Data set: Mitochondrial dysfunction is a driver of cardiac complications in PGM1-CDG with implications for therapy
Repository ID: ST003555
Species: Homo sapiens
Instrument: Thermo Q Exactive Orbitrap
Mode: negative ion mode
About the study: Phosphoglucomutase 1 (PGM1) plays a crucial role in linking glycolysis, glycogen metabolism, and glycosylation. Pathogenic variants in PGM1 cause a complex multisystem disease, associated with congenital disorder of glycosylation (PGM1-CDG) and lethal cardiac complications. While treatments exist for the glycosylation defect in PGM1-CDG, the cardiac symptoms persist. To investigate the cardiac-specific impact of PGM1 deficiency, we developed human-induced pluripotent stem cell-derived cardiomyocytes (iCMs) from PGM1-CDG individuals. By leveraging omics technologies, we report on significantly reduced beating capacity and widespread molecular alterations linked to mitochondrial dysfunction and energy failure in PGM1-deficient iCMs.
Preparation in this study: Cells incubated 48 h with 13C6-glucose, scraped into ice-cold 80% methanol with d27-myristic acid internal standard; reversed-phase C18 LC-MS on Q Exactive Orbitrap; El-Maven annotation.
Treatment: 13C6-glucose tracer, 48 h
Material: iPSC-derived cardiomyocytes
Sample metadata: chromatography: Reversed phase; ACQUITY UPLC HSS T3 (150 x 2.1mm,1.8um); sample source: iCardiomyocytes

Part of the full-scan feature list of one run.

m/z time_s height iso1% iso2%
87.045 1907 1.7e7 - -
212.075 1910 4.9e7 - -
391.287 1919 2.7e7 20 3
87.045 1920 1.7e7 - -
212.075 1925 5.0e7 - -
115.921 1926 1.9e7 - -
255.232 1927 1.3e8 17 1
115.921 1928 1.9e7 - -
212.075 1931 4.9e7 - -
115.921 1933 1.9e7 - -
212.075 1934 4.9e7 - -
212.075 1945 5.2e7 - -
87.045 1945 1.7e7 - -
115.921 1948 2.0e7 - -
389.290 1952 6.8e7 22 2
255.232 1952 2.7e7 17 1
115.921 1953 1.8e7 - -
212.075 1955 5.2e7 - -
212.075 1962 5.0e7 - -
115.921 1965 1.7e7 - -
87.045 1979 1.7e7 - -
212.075 1991 5.4e7 11 5
212.075 2000 5.1e7 - -
212.075 2011 5.4e7 - -
212.075 2018 5.2e7 - -
212.075 2020 5.5e7 - -
283.264 2021 3.8e7 19 2
115.921 2024 1.8e7 - -
212.075 2028 5.4e7 11 5
115.921 2036 1.8e7 - -
212.075 2050 4.7e7 - -
212.075 2054 4.7e7 - -
115.921 2057 2.2e7 - -
212.075 2059 4.4e7 - -
212.075 2062 4.2e7 - -
141.017 2064 4.5e7 - -
141.017 2066 5.6e7 - -
141.017 2070 7.6e7 - -
115.921 2074 2.2e7 - -
141.017 2074 1.3e8 - -
115.921 2075 2.3e7 - -
115.921 2077 2.3e7 - -
141.017 2078 1.6e8 4 -
305.022 2082 3.5e7 9 2
387.025 2082 1.8e7 10 2
223.020 2082 3.3e7 7 1
141.017 2083 1.7e8 5 1
212.075 2084 3.1e7 - -
141.017 2088 1.4e8 - -
115.921 2092 2.0e7 - -
141.017 2099 8.9e7 - -
141.017 2101 8.0e7 - -
217.003 2113 2.0e7 - -
232.975 2113 2.0e7 - -
234.975 2123 1.9e7 - -
141.017 2128 2.9e7 - -
141.017 2151 2.1e7 - -
234.975 2182 2.2e7 4 -
141.017 2182 1.8e7 - -
